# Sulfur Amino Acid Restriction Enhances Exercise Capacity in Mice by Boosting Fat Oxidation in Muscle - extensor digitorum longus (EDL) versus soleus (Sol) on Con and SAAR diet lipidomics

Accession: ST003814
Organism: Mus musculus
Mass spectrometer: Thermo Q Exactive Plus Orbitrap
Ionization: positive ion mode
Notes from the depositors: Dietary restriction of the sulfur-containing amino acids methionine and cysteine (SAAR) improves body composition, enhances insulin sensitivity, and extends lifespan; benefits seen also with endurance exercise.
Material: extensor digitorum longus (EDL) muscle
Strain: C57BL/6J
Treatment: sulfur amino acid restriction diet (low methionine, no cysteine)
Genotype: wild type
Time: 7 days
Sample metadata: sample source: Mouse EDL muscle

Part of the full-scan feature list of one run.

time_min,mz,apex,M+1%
9.52,314.305,2.8e4,-
9.52,371.162,2.5e4,-
9.52,688.521,2.4e4,-
9.52,301.165,2.3e4,-
9.55,278.245,5.1e4,-
9.55,345.180,4.6e4,-
9.55,267.211,4.3e4,-
9.55,453.441,4.2e4,-
9.55,376.318,3.1e4,-
9.55,333.279,3.1e4,-
9.55,538.432,2.8e4,-
9.55,336.225,2.6e4,-
9.55,785.733,2.6e4,-
9.57,354.336,9.2e4,-
9.57,336.326,9.1e4,-
9.57,335.198,5.1e4,-
9.57,604.406,2.6e4,-
9.57,501.341,2.6e4,-
9.57,442.316,2.5e4,-
9.57,472.436,2.3e4,-
9.60,554.463,1.1e5,-
9.60,326.305,4.9e4,-
9.60,336.201,2.8e4,-
9.60,263.230,2.5e4,-
9.62,306.251,5.3e4,-
9.62,689.982,4.5e4,-
9.62,394.329,3.8e4,-
9.62,498.452,3.3e4,-
9.62,317.247,3.1e4,-
9.62,419.226,2.9e4,-
9.62,467.276,2.6e4,-
9.62,464.322,2.4e4,-
9.64,372.347,2.9e5,24
9.64,667.635,6.1e4,-
9.64,546.364,2.9e4,-
9.64,514.301,2.6e4,-
9.67,411.310,1.5e5,23
9.67,528.426,5.5e4,-
9.67,291.268,4.5e4,-
9.67,382.170,4.4e4,-
9.67,474.379,3.5e4,-
9.67,550.359,3.1e4,-
9.67,425.215,2.7e4,-
9.67,576.375,2.7e4,-
9.67,357.147,2.7e4,-
9.67,488.358,2.5e4,-
9.67,392.228,2.3e4,-
9.69,369.297,1.1e5,-
9.69,337.214,8.2e4,-
9.69,456.405,5.3e4,-
9.69,576.251,5.3e4,-
9.69,392.373,4.8e4,-
9.69,269.226,4.6e4,-
9.69,646.011,4.2e4,-
9.69,476.286,3.8e4,-
9.69,848.630,3.1e4,-
9.69,458.384,3.0e4,-
9.69,400.378,2.9e4,-
9.69,265.216,2.3e4,-
9.72,687.603,2.5e5,43
9.72,497.468,1.5e5,31
9.72,364.342,1.1e5,-
9.72,510.437,1.0e5,-
9.72,758.714,9.8e4,-
9.72,446.420,9.2e4,-
9.72,477.146,8.1e4,-
9.72,327.135,7.5e4,-
9.72,420.404,6.8e4,-
9.72,255.210,6.4e4,-
9.72,522.204,5.4e4,-
9.72,584.573,4.6e4,-
9.72,773.733,3.7e4,-
9.72,534.328,3.0e4,-
9.74,347.315,1.9e5,-
9.74,270.279,8.0e4,-
9.74,730.682,4.5e4,-
9.74,429.089,4.4e4,-
9.74,335.294,3.8e4,-
9.74,519.450,3.3e4,-
9.74,743.593,3.1e4,-
9.74,557.445,3.1e4,-
9.74,707.031,2.3e4,-
9.77,353.266,2.8e5,20
9.77,684.257,2.0e5,52
9.77,331.284,1.6e5,-
9.77,355.070,1.3e5,-
9.77,633.150,9.6e4,-
9.77,611.168,9.6e4,40
9.77,688.213,8.2e4,-
9.77,669.221,6.9e4,-
9.77,693.221,6.8e4,-
9.77,573.499,6.1e4,-
9.77,288.240,6.0e4,-
9.77,593.157,5.9e4,-
9.77,440.279,5.8e4,-
9.77,570.557,4.5e4,-
9.77,766.739,4.4e4,-
9.77,420.258,3.2e4,-
9.79,679.635,2.6e5,48
9.79,259.242,1.4e5,-
9.79,431.276,6.7e4,-
9.79,409.294,5.5e4,-
9.79,327.229,3.9e4,-
9.79,589.948,3.2e4,-
9.79,478.302,3.2e4,-
9.79,472.217,2.7e4,-
9.82,426.321,2.0e5,23
9.82,466.329,7.8e4,-
9.82,752.724,3.9e4,-
9.82,251.047,3.9e4,-
9.82,394.178,3.4e4,-
9.82,299.161,3.0e4,-
9.82,542.426,2.9e4,-
9.82,486.343,2.4e4,-
9.84,304.261,3.1e5,19
9.84,685.625,1.6e5,-
9.84,772.729,6.8e4,-
9.84,757.656,5.6e4,-
9.84,491.393,4.4e4,-
9.84,291.195,4.2e4,-
9.84,370.331,4.0e4,-
9.84,558.328,3.6e4,-
9.84,657.593,3.5e4,-
9.84,450.307,3.2e4,-
9.84,253.216,2.4e4,-
9.84,464.285,2.3e4,-
9.86,786.708,2.6e5,-
9.86,798.708,2.5e5,47
9.86,320.258,1.2e5,-
9.86,744.661,1.2e5,56
9.86,413.266,1.1e5,-
9.86,273.221,1.1e5,-
9.86,466.410,1.0e5,-
9.86,540.124,8.1e4,-
9.86,784.729,6.1e4,54
9.86,314.305,4.2e4,-
9.86,295.115,3.5e4,-
9.86,266.172,3.0e4,-
9.86,729.650,2.4e4,-
9.89,721.585,1.4e5,-
9.89,616.442,6.1e4,-
9.89,523.098,4.3e4,-
9.89,479.393,3.8e4,-
9.89,323.146,3.4e4,-
9.89,595.941,3.2e4,-
9.91,549.416,2.8e5,67
9.91,368.425,2.3e5,26
9.91,686.628,8.6e4,-
9.91,325.271,5.6e4,-
9.91,759.717,5.4e4,-
9.91,650.005,4.7e4,-
9.91,295.227,4.3e4,-
9.91,665.656,4.2e4,-
9.91,621.396,3.7e4,-
9.94,271.205,1.1e5,-
9.94,364.160,3.9e4,-
9.94,464.301,3.8e4,-
9.94,469.392,3.1e4,-
9.94,441.271,3.0e4,-
9.94,762.558,2.8e4,-
9.96,303.289,7.0e4,-
9.96,349.237,5.9e4,-
9.96,490.228,5.8e4,-
9.96,371.162,4.0e4,-
9.96,725.397,3.6e4,-
9.98,527.403,2.7e5,55
9.98,814.759,2.2e5,81
9.98,325.213,1.8e5,23
9.98,854.791,1.4e5,-
9.98,669.335,4.9e4,-
9.98,334.186,4.4e4,-
9.98,392.227,3.7e4,-
9.98,301.164,3.5e4,-
9.98,412.188,3.4e4,-
10.01,682.215,1.5e5,-
10.01,719.605,1.3e5,53
10.01,796.749,1.2e5,-
10.01,767.734,1.1e5,-
10.01,810.801,7.3e4,-
10.01,646.616,6.8e4,-
10.01,339.289,6.8e4,-
10.01,381.383,6.7e4,-
10.01,357.299,5.1e4,-
10.01,436.290,4.5e4,-
10.01,396.332,3.2e4,-
10.03,647.569,2.7e5,37
10.03,681.079,1.1e5,59
10.03,712.690,6.4e4,-
10.05,326.305,8.1e4,-
10.05,666.575,7.3e4,-
10.05,536.165,6.8e4,-
10.05,283.205,3.4e4,-
10.08,992.745,2.4e5,62
10.08,505.389,2.0e5,50
10.08,888.775,1.6e5,-
10.08,838.702,1.1e5,-
10.08,355.299,7.9e4,-
10.08,297.242,7.4e4,-
10.08,786.682,3.9e4,-
10.10,827.696,8.3e4,-
10.10,902.791,8.1e4,-
10.10,516.209,7.5e4,-
10.10,414.270,3.8e4,-
10.10,297.082,3.5e4,-
10.10,724.220,3.0e4,-
10.10,300.232,2.3e4,-
10.12,665.566,1.5e5,-
10.12,709.603,1.1e5,61
10.12,431.242,7.9e4,-
10.15,834.729,3.1e5,57
10.15,702.218,2.9e5,51
10.15,701.033,2.4e5,51
10.15,483.376,1.6e5,48
10.15,889.779,1.1e5,-
10.15,813.710,6.5e4,-
10.15,801.448,3.4e4,-
10.17,402.321,1.0e5,-
10.17,828.718,8.6e4,57
10.17,572.436,6.4e4,-
10.17,930.859,6.2e4,-
10.17,396.331,5.1e4,-
10.19,874.760,3.0e5,54
10.19,848.735,1.3e5,-
10.19,799.665,9.2e4,-
10.19,308.294,8.8e4,-
10.19,805.603,8.7e4,-
10.19,844.730,8.5e4,50
10.19,393.372,7.0e4,-
10.19,476.306,5.4e4,-
10.19,520.333,4.9e4,-
10.19,702.402,4.7e4,-
10.19,800.002,4.6e4,-
10.19,903.794,4.6e4,-
10.19,414.321,4.6e4,-
10.19,839.698,4.2e4,-
10.22,524.452,3.1e5,29
10.22,275.236,9.0e4,-
10.22,666.579,8.1e4,-
10.22,343.320,8.1e4,-
10.22,385.294,7.4e4,-
10.22,366.108,7.3e4,-
10.22,552.402,6.8e4,-
10.22,407.276,5.7e4,-
10.22,571.429,5.0e4,-
10.22,624.236,5.0e4,-
10.22,381.276,4.7e4,-
10.24,732.547,4.5e4,-
10.24,263.164,4.2e4,-
10.24,345.299,4.1e4,-
10.24,318.263,3.7e4,-
10.24,836.735,3.7e4,-
10.26,388.378,1.7e5,32
10.26,461.363,1.1e5,51
10.26,752.723,6.1e4,-
10.26,637.469,5.2e4,-
10.26,646.379,5.0e4,-
10.26,321.239,4.5e4,-
10.29,679.635,2.6e5,48
10.29,412.414,8.2e4,-
10.29,546.371,7.3e4,-
10.29,766.531,3.6e4,-
10.29,778.739,3.4e4,-
10.31,459.265,1.1e5,-
10.31,313.273,1.0e5,-
10.31,659.481,6.0e4,58
10.31,766.739,5.6e4,-
10.31,332.294,5.2e4,-
10.31,788.610,5.0e4,-
10.31,642.343,4.9e4,-
10.31,270.279,4.6e4,-
10.31,482.456,3.8e4,-
10.31,420.246,3.8e4,-
10.31,293.174,3.8e4,-
10.31,700.558,3.8e4,-
10.31,438.227,3.3e4,-
10.33,715.598,1.7e5,54
10.33,737.579,6.7e4,-
10.33,680.480,4.2e4,-
10.33,303.231,4.1e4,-
10.33,687.604,4.1e4,-
10.33,293.209,4.1e4,-
10.33,716.529,4.1e4,-
10.33,350.305,4.0e4,-
10.33,418.243,3.6e4,-
10.33,719.621,3.4e4,-
10.36,365.222,2.4e5,28
10.36,328.321,1.2e5,-
10.36,465.430,4.9e4,-
10.36,399.346,4.2e4,-
10.36,432.259,4.0e4,-
10.36,431.336,3.9e4,-
10.36,283.115,3.4e4,-
10.36,291.195,3.2e4,-
10.36,796.750,2.6e4,-
10.38,786.708,3.1e5,-
10.38,798.708,2.8e5,58
10.38,744.661,1.2e5,45
10.38,757.655,6.6e4,-
10.38,372.347,4.7e4,-
10.38,552.535,4.1e4,-
10.41,480.426,2.6e5,24
10.41,721.585,1.4e5,43
10.41,695.666,8.4e4,-
10.41,836.542,5.6e4,-
10.41,615.487,4.6e4,-
10.41,506.332,4.3e4,-
10.41,436.290,3.8e4,-
10.41,690.406,3.6e4,-
10.43,597.936,2.4e5,-
10.43,555.889,6.1e4,-
10.43,595.941,5.7e4,-
10.43,538.882,4.3e4,-
10.43,558.327,4.0e4,-
10.43,594.944,3.9e4,-
10.43,542.426,3.8e4,-
10.43,549.918,3.7e4,-
10.43,335.294,3.7e4,-
10.43,514.301,3.6e4,-
10.43,403.232,3.4e4,-
10.45,510.358,4.9e4,-
10.45,416.300,3.8e4,-
10.45,440.279,3.8e4,-
10.45,420.295,3.6e4,-
10.45,295.115,3.5e4,-
10.45,354.336,3.3e4,-
10.48,814.739,6.2e4,70
10.48,372.237,4.1e4,-
10.48,446.274,4.1e4,-
10.48,340.259,3.2e4,-
10.48,277.216,2.6e4,-
10.50,762.232,6.7e4,-
10.50,644.495,5.4e4,-
10.50,628.499,4.4e4,-
10.50,295.190,4.4e4,-
10.50,341.174,3.7e4,-
10.50,688.521,3.2e4,-
10.50,385.178,3.1e4,-
10.52,371.101,9.7e4,-
10.52,767.240,7.5e4,66
10.52,518.347,4.3e4,-
10.52,743.240,4.2e4,-
10.52,315.195,3.4e4,-
10.52,253.104,3.3e4,-
10.55,784.291,1.9e5,51
10.55,730.244,1.9e5,60
10.55,758.276,1.9e5,56
10.55,519.139,9.4e4,-
10.55,650.270,5.6e4,-
10.55,596.223,5.3e4,-
10.55,363.252,4.8e4,-
10.55,667.606,4.8e4,-
10.55,355.069,4.5e4,-
10.55,485.431,4.0e4,-
10.55,280.263,3.9e4,-
10.55,828.718,2.9e4,-
10.57,796.786,1.3e5,44
10.57,425.290,7.2e4,-
10.57,267.195,4.4e4,-
10.57,810.802,4.1e4,-
10.57,299.258,3.4e4,-
10.57,445.223,3.4e4,-
10.57,681.996,3.3e4,-
10.60,436.399,1.3e5,-
10.60,808.786,7.2e4,-
10.60,767.734,3.7e4,-
10.62,774.516,7.1e4,-
10.62,399.325,5.8e4,-
10.62,688.499,5.6e4,-
10.62,419.372,4.4e4,-
10.62,306.276,4.0e4,-
10.62,441.270,3.1e4,-
10.62,666.658,3.0e4,-
10.64,445.120,2.1e5,27
10.64,522.204,2.0e5,27
10.64,334.310,1.4e5,-
10.64,693.625,4.4e4,-
10.64,558.421,4.1e4,-
10.64,419.225,3.8e4,-
10.64,566.347,3.6e4,-
10.64,746.562,3.2e4,-
10.64,734.432,3.2e4,-
10.64,550.358,2.5e4,-
10.67,846.765,2.3e5,59
10.67,825.719,9.6e4,52
10.67,400.378,7.8e4,-
10.67,371.162,3.9e4,-
10.69,787.702,2.1e5,-
10.69,473.281,6.0e4,-
10.69,400.320,4.6e4,-
10.69,307.263,3.9e4,-
10.69,660.488,3.5e4,-
10.69,288.240,3.3e4,-
10.69,464.300,2.9e4,-
10.69,516.317,2.8e4,-
10.72,614.143,8.3e4,46
10.72,964.713,4.1e4,-
10.72,615.454,3.9e4,-
10.72,454.373,3.8e4,-
10.72,402.248,3.8e4,-
10.72,410.347,3.3e4,-
